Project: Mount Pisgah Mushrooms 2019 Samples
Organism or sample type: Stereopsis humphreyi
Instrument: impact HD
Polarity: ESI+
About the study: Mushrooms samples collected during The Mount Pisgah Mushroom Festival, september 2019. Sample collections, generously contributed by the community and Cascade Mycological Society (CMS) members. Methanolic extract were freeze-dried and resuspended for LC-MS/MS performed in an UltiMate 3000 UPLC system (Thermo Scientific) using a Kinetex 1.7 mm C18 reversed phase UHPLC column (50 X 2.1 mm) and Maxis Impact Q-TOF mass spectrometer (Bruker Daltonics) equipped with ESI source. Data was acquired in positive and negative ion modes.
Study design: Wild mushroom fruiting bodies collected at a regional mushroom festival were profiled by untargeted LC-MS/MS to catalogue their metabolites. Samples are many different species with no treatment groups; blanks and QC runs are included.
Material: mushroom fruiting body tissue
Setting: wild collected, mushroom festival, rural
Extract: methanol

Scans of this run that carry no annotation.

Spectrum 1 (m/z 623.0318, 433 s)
strong (>30%): 540.0039 623.0344
medium (5-30%): 291.1866 331.9414 351.9509 393.9590 413.9668 415.9627 455.9859 475.9885 477.9866 541.0030 558.0153 621.4393

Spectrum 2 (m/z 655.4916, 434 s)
strong (>30%): 655.4911
medium (5-30%): 653.4732
weak (<5%): 119.0550 237.1014 263.2184 282.2660 301.2023 303.2189 319.2122 337.2601 375.2420 377.2585 543.3866 653.3986

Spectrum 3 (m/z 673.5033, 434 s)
strong (>30%): 671.4871 673.5045
medium (5-30%): 335.2096 343.2136 351.2417 391.2440
weak (<5%): 119.0582 333.1916 336.2171 337.2627 339.2782 393.2530 395.2709 670.4788

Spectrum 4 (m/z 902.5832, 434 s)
strong (>30%): 599.5030 600.5073
medium (5-30%): 184.0528 268.0422 601.5052 734.5593 899.6068
weak (<5%): 188.0712 220.0185 286.0554 304.0713 602.5221 818.5414 902.5952

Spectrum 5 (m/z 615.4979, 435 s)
strong (>30%): 359.2094 615.4974
medium (5-30%): 121.0731 149.1063 185.1118 341.1982 523.4445 545.4181 597.4868 613.3394 613.3885 613.4293 613.4796 613.5204

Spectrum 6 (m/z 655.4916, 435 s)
strong (>30%): 303.2184 653.4771 655.4910
medium (5-30%): 95.0554 179.1227 275.2214 304.2216 319.2136 337.2625 375.2438
weak (<5%): 109.0721 305.2322 377.2591 653.4010

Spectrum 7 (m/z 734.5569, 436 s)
strong (>30%): 597.4874 734.5570
medium (5-30%): 135.0941 301.2043 303.2237 321.2300 359.2477 575.5003 598.4886 619.4647 635.4683 636.4826 637.4780 639.5002

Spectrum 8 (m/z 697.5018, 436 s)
strong (>30%): 679.4925 697.5018
medium (5-30%): 343.2155 344.2183 377.2582 597.4865 598.4925 599.5032 600.5043 680.4944 681.4975 695.4676
weak (<5%): 338.2656 378.2581

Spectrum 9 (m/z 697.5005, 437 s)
strong (>30%): 343.2124 377.2568 378.2595 599.5057 697.4970
medium (5-30%): 95.0549 344.2179 399.3900 597.4892 600.5076 679.4966 680.4917 694.4634 695.4803

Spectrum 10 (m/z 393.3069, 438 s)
strong (>30%): 268.1678 393.3067
medium (5-30%): 157.0769 173.0730 183.0954 197.1133 211.1294 215.1227 224.1371 241.1385 253.1433 267.1589 269.1723
weak (<5%): 123.0887

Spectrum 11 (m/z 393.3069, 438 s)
strong (>30%): 268.1673 393.3064
medium (5-30%): 197.1125 199.0932 211.1298 224.1393 241.1417 253.1433 267.1594 269.1715
weak (<5%): 183.0974 201.1075 215.1248 254.1487

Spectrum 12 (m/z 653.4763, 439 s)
strong (>30%): 653.4761
medium (5-30%): 317.1969
weak (<5%): 111.0905 278.2044 282.2687 318.2025 327.3294 337.2642 373.2267 374.2279 375.2416 650.5082 651.4122 651.5107

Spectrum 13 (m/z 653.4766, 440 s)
strong (>30%): 653.4757
medium (5-30%): 317.1964 373.2273
weak (<5%): 145.0366 282.2648 285.2103 294.2317 310.2972 318.2005 319.2111 337.2626 338.2706 374.2291 650.5129

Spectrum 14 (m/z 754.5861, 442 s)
strong (>30%): 276.2549 280.2491 538.4962 556.5074
medium (5-30%): 259.2270 277.2572 294.2657 376.3119 394.3240 510.4996 526.4948 539.4966 557.5097 574.5173

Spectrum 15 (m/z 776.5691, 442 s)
strong (>30%): 776.5690
weak (<5%): 346.2654 496.3186 661.4812

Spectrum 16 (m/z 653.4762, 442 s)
strong (>30%): 653.4761
medium (5-30%): 317.1976
weak (<5%): 145.0354 281.2830 282.2655 299.2933 308.2444 310.2993 318.1998 327.3257 337.2646 373.2265 395.2820 565.5681

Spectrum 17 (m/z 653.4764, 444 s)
strong (>30%): 653.4755
medium (5-30%): 282.2704 299.2910 310.2993 317.1975 318.2006 319.2110 373.2238 650.5330
weak (<5%): 105.0423 281.2800 327.3275 651.5131 651.5511

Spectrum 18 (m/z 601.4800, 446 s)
strong (>30%): 319.2139 601.4807
medium (5-30%): 105.0403 317.1983 320.2185 321.2311 599.4667
weak (<5%): 107.0559 123.0561 177.1048 263.1468 322.2295 411.3489 598.4591

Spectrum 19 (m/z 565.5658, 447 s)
strong (>30%): 252.2166 276.2551 282.2654 299.2922 310.2982
medium (5-30%): 277.2575 281.2813 283.2700 294.2647 309.3159 311.3030 327.3267 563.3668 565.5657

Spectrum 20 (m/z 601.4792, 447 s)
strong (>30%): 601.4808
medium (5-30%): 122.0695 209.0606 317.1974 319.2129 320.2187 411.3585 433.3069 557.5022 599.3776 599.4145 599.4695
weak (<5%): 195.0776 321.2249

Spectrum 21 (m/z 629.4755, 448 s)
strong (>30%): 629.4767
medium (5-30%): 319.2141 341.1991
weak (<5%): 282.2641 283.2680 291.1815 292.1863 299.2958 310.3027 321.2288 349.2259 373.2307 375.2429 627.5058

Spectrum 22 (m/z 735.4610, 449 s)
strong (>30%): 301.2024 597.4902 598.4873 637.4801 638.4786 735.4598
medium (5-30%): 303.2179 337.2626 357.2324 475.2408 575.5022 621.4868 639.4923 733.4433

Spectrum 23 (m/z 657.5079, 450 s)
strong (>30%): 655.4919 657.5078
medium (5-30%): 319.2141
weak (<5%): 320.2234 337.2602 339.1761 341.2018 342.2052 343.2087 373.2257 374.2339 375.2428 623.4577 654.4761

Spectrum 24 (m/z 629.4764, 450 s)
strong (>30%): 629.4758
medium (5-30%): 319.2152
weak (<5%): 105.0410 283.1506 291.1852 293.2020 310.2993 313.2570 341.1981 347.2083 375.2421 614.4767 627.4619 627.5060

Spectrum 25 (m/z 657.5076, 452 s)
strong (>30%): 655.4916 657.5085
medium (5-30%): 319.2113
weak (<5%): 320.2184 341.1998 342.2003 373.2256 375.2409 623.4579

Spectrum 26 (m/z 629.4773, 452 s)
strong (>30%): 629.4756
medium (5-30%): 319.2111 627.5231
weak (<5%): 176.0434 200.8399 282.2674 313.2605 317.1926 329.1438 355.0595 375.2448 571.5089 627.4084 627.4642

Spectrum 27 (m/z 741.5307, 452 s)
strong (>30%): 741.5297
medium (5-30%): 405.2556 597.4863 598.4904 709.5076
weak (<5%): 121.0739 341.1991 461.1956 461.2825 599.4962 657.4933 710.5057 738.5135 739.5070

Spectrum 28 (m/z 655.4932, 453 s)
strong (>30%): 655.4918
medium (5-30%): 319.2140 339.2782 341.1977 375.2408 653.4756
weak (<5%): 95.0553 282.2678 303.2216 333.2334 335.2447 376.2426 599.5219 652.5190

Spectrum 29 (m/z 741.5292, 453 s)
strong (>30%): 741.5305
medium (5-30%): 341.2029 405.2529 597.4872 598.4946 599.4956 738.5208
weak (<5%): 119.0585 461.2023 461.2840 657.5046 709.5002 738.4163 739.6627

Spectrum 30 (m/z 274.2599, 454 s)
strong (>30%): 274.2598
medium (5-30%): 88.0442 102.0642 106.0558 117.0401 179.0635 218.0900 230.1297 256.2497 272.2235
weak (<5%): 77.0055 230.2286

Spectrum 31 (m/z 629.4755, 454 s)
strong (>30%): 629.4733
medium (5-30%): 317.1973
weak (<5%): 277.2025 282.2659 291.1820 310.2983 319.2170 373.2228 375.2412 585.4302 626.4764 627.3262 627.4698 627.5302

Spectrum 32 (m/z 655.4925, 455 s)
strong (>30%): 655.4921
medium (5-30%): 319.2130 375.2403
weak (<5%): 317.2025 318.2004 320.2126 335.2493 337.2654 341.1996 359.2105 373.2283 374.2289 653.3423 653.4803

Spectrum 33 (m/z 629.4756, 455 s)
strong (>30%): 629.4745
medium (5-30%): 317.1960 627.4936 627.5381
weak (<5%): 123.0894 282.2658 291.1808 309.3161 310.3017 339.2826 343.2153 365.0942 373.2238 615.4920

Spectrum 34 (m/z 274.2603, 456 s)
strong (>30%): 274.2592
medium (5-30%): 88.0444 105.0404 106.0567 256.2475
weak (<5%): 190.0549 272.2287

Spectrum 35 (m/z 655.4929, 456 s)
strong (>30%): 655.4914
medium (5-30%): 317.1965
weak (<5%): 176.0459 209.0575 308.2449 310.3006 319.2139 320.2226 339.2769 341.2005 373.2260 375.2440 395.2873 653.4751

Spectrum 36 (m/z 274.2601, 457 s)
strong (>30%): 274.2605
medium (5-30%): 88.0448 102.0601 105.0404 106.0586 115.0266 117.0426 148.0627 191.0656 205.0812 215.0827 256.2486 257.2541
weak (<5%): 190.0912

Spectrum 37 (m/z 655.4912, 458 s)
strong (>30%): 655.4917
medium (5-30%): 317.1972 373.2278
weak (<5%): 308.2491 318.1970 319.2132 320.2136 327.3260 339.2780 341.1993 374.2279 565.5663 652.4023 653.4797

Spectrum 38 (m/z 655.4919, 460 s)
strong (>30%): 655.4919
medium (5-30%): 317.1966
weak (<5%): 176.0429 209.0592 318.1994 319.2167 321.2256 333.2291 339.2784 373.2256 374.2336 588.4986 653.4082 653.4764

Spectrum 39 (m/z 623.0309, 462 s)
strong (>30%): 540.0019 558.0149 623.0305
medium (5-30%): 289.9324 331.9446 393.9619 413.9696 415.9611 455.9845 457.9723 475.9909 477.9872 541.0137 621.4135

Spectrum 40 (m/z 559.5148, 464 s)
strong (>30%): 559.5148
medium (5-30%): 181.0631 311.1714 557.4833
weak (<5%): 80.9164 123.0153 139.0478 162.0254 176.0431 235.1120 309.1510 337.1558 501.4602 557.4111

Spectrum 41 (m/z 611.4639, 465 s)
strong (>30%): 331.2130
medium (5-30%): 282.2620 299.2882 310.2952 332.2171 333.2252 543.3813 544.3894 609.3444 609.4198 611.4569
weak (<5%): 181.0667 309.3140 608.4944

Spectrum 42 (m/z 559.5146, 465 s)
strong (>30%): 559.5150
medium (5-30%): 300.2743 557.4858
weak (<5%): 123.0268 124.0172 197.0565 237.0914 264.2533 273.1709 282.2625 291.1061 295.1351 538.5099 557.3932

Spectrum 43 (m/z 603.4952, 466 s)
strong (>30%): 601.4777 603.4973
medium (5-30%): 176.0439 319.2125 320.2184 321.1555 321.2303 323.1863
weak (<5%): 109.0700 162.0235 195.0784 325.2007 600.5022 601.3439

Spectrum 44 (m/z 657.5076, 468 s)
strong (>30%): 373.2263 657.5093
medium (5-30%): 303.2177 317.1996 319.2123 341.1966 374.2290 460.2908 655.4333 655.5026 655.5898
weak (<5%): 377.2608 543.3805 613.4309

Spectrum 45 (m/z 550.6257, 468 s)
strong (>30%): 550.6272
weak (<5%): 139.0513 237.0919 251.1089 264.2505 270.2302 279.1027 311.1367 349.1468 531.3350 547.3485 547.4459 548.4233 548.4567

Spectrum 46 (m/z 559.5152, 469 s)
strong (>30%): 559.5156
medium (5-30%): 123.0144 181.0623 209.0595 557.4732
weak (<5%): 123.0525 176.0421 205.0477 223.0759 237.0968 282.2607 499.3693 557.2626

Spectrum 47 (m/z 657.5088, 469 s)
strong (>30%): 373.2257 657.5085
medium (5-30%): 209.1716 303.2165 319.2131 320.2215 321.2242 341.1975 342.2026 374.2325 460.2892 655.4319 655.4984
weak (<5%): 377.2579

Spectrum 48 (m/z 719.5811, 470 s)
strong (>30%): 719.5822
medium (5-30%): 120.9384 599.4996 621.4800 622.4886 659.5170 717.4478 717.5314
weak (<5%): 437.1984 461.2000 600.5071 603.5274 623.5005 717.5852

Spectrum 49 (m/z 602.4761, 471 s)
strong (>30%): 602.4746
medium (5-30%): 177.1080 255.1053 319.2121 320.2175 321.2231 323.1871 325.1987 379.2520 599.4122 599.4593 599.5391 600.4000 600.5314

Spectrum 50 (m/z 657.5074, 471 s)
strong (>30%): 657.5080
medium (5-30%): 319.2128 341.2000 373.2274
weak (<5%): 109.0734 237.0927 303.2209 320.2195 333.2316 339.2724 342.2007 374.2306 655.4935 655.5786

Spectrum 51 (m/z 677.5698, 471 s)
strong (>30%): 677.5684
medium (5-30%): 333.2308 611.4522 675.5413
weak (<5%): 137.0335 162.0273 323.1370 351.2470 395.1816 437.1811 520.2737 612.4623 675.4197 675.4613

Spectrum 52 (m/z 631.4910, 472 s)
strong (>30%): 629.5535 631.4919
medium (5-30%): 123.0141 176.0469 319.2138 335.2477 341.1950 373.2257 571.5137 628.4977 628.7485 629.0925 629.4212 629.4865

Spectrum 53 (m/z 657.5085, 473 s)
strong (>30%): 657.5073
medium (5-30%): 319.2134 341.1994 373.2265
weak (<5%): 176.0436 238.0944 321.2218 339.2807 342.1938 374.2301 375.2424 491.4333 655.5100 655.5654

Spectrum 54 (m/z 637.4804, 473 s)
strong (>30%): 637.4807
medium (5-30%): 279.2261 577.4896 597.4021 635.4044
weak (<5%): 181.0632 310.2949 311.2844 337.2717 598.3937 599.4050 617.5104 634.4323 635.5267

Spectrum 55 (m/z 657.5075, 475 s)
strong (>30%): 657.5087
medium (5-30%): 319.2147 341.1933 655.4902
weak (<5%): 123.0170 137.0318 195.0786 221.0951 320.2162 339.2770 373.2270 375.2394 655.4108 655.5633

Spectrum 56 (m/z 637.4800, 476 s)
strong (>30%): 637.4789
medium (5-30%): 162.0320 289.1627 309.1657 379.1628 379.2560 597.3902 598.3987 599.4073 600.4084 617.3935 634.4745 635.3412 635.4142

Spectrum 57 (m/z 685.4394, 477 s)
strong (>30%): 685.4367
medium (5-30%): 683.6292
weak (<5%): 80.9160 101.0410 115.0519 189.0287 255.1107 308.1784 375.2939 622.0195 682.4445 683.3616 683.4360 683.5936

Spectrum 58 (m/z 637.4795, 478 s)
strong (>30%): 637.4821
medium (5-30%): 599.3992 635.2997 635.4059 635.5020
weak (<5%): 123.0124 176.0447 184.9567 335.2447 337.2603 341.1519 597.3831 617.4004 634.5508

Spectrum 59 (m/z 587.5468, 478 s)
strong (>30%): 587.5461
weak (<5%): 160.0113 181.0651 197.0548 251.1079 278.1252 305.1953 321.1536 331.2162 348.2416 531.4847 584.3354 585.2705 585.5004

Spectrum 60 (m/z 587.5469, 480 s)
strong (>30%): 587.5477
weak (<5%): 162.0279 176.0454 181.0602 195.0876 197.0571 239.0718 249.0928 295.0964 309.1567 585.3183 585.3623 585.4383 585.4810

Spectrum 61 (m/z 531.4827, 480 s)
strong (>30%): 531.4822
medium (5-30%): 101.0289 162.0293 195.0865 197.0584 255.1075 276.2513 529.3403 529.4127
weak (<5%): 137.0302 181.0609 184.9560 284.8043 365.0937

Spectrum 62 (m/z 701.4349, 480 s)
strong (>30%): 645.3684 646.3719
medium (5-30%): 647.3746
weak (<5%): 699.5625

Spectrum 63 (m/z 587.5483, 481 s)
strong (>30%): 587.5487
weak (<5%): 123.0144 211.0759 255.1017 267.1017 333.2376 461.3200 529.4868 585.2702 585.3757 585.4546 585.5261

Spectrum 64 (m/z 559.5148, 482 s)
strong (>30%): 559.5174
medium (5-30%): 557.4911
weak (<5%): 102.0395 123.0147 137.0331 176.0453 181.0652 184.9605 235.1112 277.1299 293.1160 339.1589 557.2844 557.4183

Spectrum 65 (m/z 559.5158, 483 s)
strong (>30%): 559.5150
medium (5-30%): 162.0284
weak (<5%): 107.9386 123.0163 137.0284 176.0446 236.0767 253.0876 297.1197 349.1948 353.1500 557.3594 557.4224 557.4966

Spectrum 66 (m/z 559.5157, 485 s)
strong (>30%): 559.5151
weak (<5%): 139.0860 176.0455 181.0616 184.9628 255.1040 275.1867 557.2868 557.4899

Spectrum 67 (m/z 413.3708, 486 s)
strong (>30%): 97.0343 109.0365 413.3718
medium (5-30%): 109.0728 123.0136 123.0525 147.0915 163.0897 176.0425 209.0585 213.1450 395.3584 411.1865 411.2274

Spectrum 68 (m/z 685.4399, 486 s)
strong (>30%): 685.4385
medium (5-30%): 176.0439 571.4774 683.6303
weak (<5%): 133.0771 195.0791 237.0956 572.4890 615.5010 625.4771 639.2791 683.3070 683.4380 683.6762

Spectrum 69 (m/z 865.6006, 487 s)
strong (>30%): 863.5876 865.6028
medium (5-30%): 296.0339 613.4728 629.3874 765.5118 805.5765 834.5652 847.5949 862.5720
weak (<5%): 153.0263 597.4705 699.4430 862.7292

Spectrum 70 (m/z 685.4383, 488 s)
strong (>30%): 685.4405
medium (5-30%): 307.1379 325.1501 614.4828 683.6313
weak (<5%): 175.0092 251.1082 283.0626 341.1954 547.4614 572.4834 622.0437 651.4538 683.4381

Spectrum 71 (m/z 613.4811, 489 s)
strong (>30%): 331.2146 613.4808
medium (5-30%): 123.0154 176.0466 184.8678 197.0566 253.1254 309.1599 310.2953 332.2186 513.3518 565.5622 611.4534 611.5448

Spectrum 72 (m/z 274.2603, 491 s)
strong (>30%): 274.2600
medium (5-30%): 88.0448 106.0562 117.0431 256.2485 272.2318
weak (<5%): 107.0304 175.0736 191.0639 230.1221 254.2319 257.2527

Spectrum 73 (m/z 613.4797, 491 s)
strong (>30%): 613.4786
medium (5-30%): 299.2935 331.2148
weak (<5%): 80.9146 181.0654 191.0474 193.0647 237.0917 282.2615 309.1202 327.3275 341.1432 611.2518 611.3447

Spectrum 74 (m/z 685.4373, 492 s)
strong (>30%): 614.4847 685.4390
medium (5-30%): 137.0313 571.4728 572.4744 575.4987 613.4716 615.4875 627.5655 682.2791 683.3249 683.5487 683.6309
weak (<5%): 683.3737

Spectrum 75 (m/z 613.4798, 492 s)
strong (>30%): 613.4788
medium (5-30%): 282.2663 299.2932
weak (<5%): 123.0152 195.0777 237.0954 309.3124 310.2982 327.3291 334.2073 354.3218 565.5628 566.5743 611.5341

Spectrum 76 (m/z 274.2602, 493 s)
strong (>30%): 274.2598
medium (5-30%): 88.0429 191.0665 254.2329 256.2496
weak (<5%): 84.0124 106.0577 205.0847 212.2247 218.0895 230.1238 255.2373 257.2453

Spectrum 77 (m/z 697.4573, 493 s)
strong (>30%): 597.4830 639.4951 640.4948
medium (5-30%): 80.9159 82.9139 120.9386 195.0779 575.5018 576.5092 598.4922 599.4943 613.4798 641.5067 695.4639

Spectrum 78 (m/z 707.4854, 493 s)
strong (>30%): 639.4960 640.5003
medium (5-30%): 495.2669 551.3286 552.3325 607.3900 641.5052 663.4563
weak (<5%): 496.2648 608.3994 664.4596 704.6022 705.4866 705.6072

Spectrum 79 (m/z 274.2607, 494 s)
strong (>30%): 274.2599
medium (5-30%): 88.0444 105.0421 106.0581 191.0651 256.2487
weak (<5%): 70.0324 141.0437 160.9758 212.2192 218.0896 228.2150 254.2321 272.3139

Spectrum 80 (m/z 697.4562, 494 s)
strong (>30%): 639.4963 640.5012
medium (5-30%): 80.9165 82.9128 575.4958 597.4902 598.4921 641.5045 695.4591
weak (<5%): 233.0708 576.5098 599.5051 695.3456 697.4479

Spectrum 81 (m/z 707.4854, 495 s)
strong (>30%): 639.4960 640.4997
medium (5-30%): 495.2632 551.3291 607.3895 641.5035 663.4535
weak (<5%): 325.1950 552.3332 608.3949

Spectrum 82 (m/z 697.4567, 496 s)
strong (>30%): 639.4987 640.5034
medium (5-30%): 80.9147 82.9123 597.4871 598.4878 613.4788 641.5018 695.4615
weak (<5%): 123.0908 575.5005 640.4133 694.4799 695.3550

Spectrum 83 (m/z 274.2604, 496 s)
strong (>30%): 274.2607
medium (5-30%): 88.0443 102.0621 106.0574 256.2491
weak (<5%): 70.0276 105.0390 141.0408 155.0636 230.1182 230.2332 233.1152 254.2341 255.2380

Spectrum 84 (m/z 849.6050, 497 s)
strong (>30%): 849.6052
medium (5-30%): 176.0434 575.5020 639.4935 640.4960 846.5747 847.5859
weak (<5%): 162.0320 234.0545 576.5057 613.4888 789.5799 817.5834 818.5928

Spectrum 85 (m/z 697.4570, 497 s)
strong (>30%): 80.9156 597.4866 639.4965 640.5006
medium (5-30%): 575.5006 576.5007 598.4877 641.4998 694.5281 695.4598
weak (<5%): 261.2036 353.1761 599.4873 613.4725

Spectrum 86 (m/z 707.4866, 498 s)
strong (>30%): 639.4951 640.5028
medium (5-30%): 495.2625 551.3229 552.3274 607.3898 608.3904 641.5032 663.4523 664.4624 705.6013
weak (<5%): 597.4864 704.5477

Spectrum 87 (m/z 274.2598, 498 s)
strong (>30%): 274.2595
medium (5-30%): 88.0443 102.0617 106.0563 117.0414 191.0620 218.0915 233.1152 256.2474
weak (<5%): 70.0318 115.0253 230.2307 255.2382 272.2201

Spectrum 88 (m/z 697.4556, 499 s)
strong (>30%): 639.4971 640.5016
medium (5-30%): 80.9151 82.9118 337.2689 575.5023 597.4833 598.4879 641.5060 695.4586
weak (<5%): 120.9388 123.0164 576.5018 695.5350

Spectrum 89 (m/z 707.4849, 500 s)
strong (>30%): 639.4941 640.4996
medium (5-30%): 495.2593 551.3254 552.3347 607.3898 608.3899 641.5017 663.4521 705.6028
weak (<5%): 337.2610 359.2450 664.4511 705.5300

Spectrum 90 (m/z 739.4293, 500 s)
strong (>30%): 461.1996 739.4333
medium (5-30%): 124.9096 142.9219 459.1807 460.1853 462.2010 639.5007 736.5004 736.5868
weak (<5%): 205.1389 597.4788 613.4893 737.4763

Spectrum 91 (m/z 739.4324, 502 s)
strong (>30%): 461.1991 739.4304
medium (5-30%): 124.9104 459.1827 460.1851 462.2010
weak (<5%): 142.9230 303.2280 461.1567 475.2407 597.4890 737.2855 737.4820 737.5446
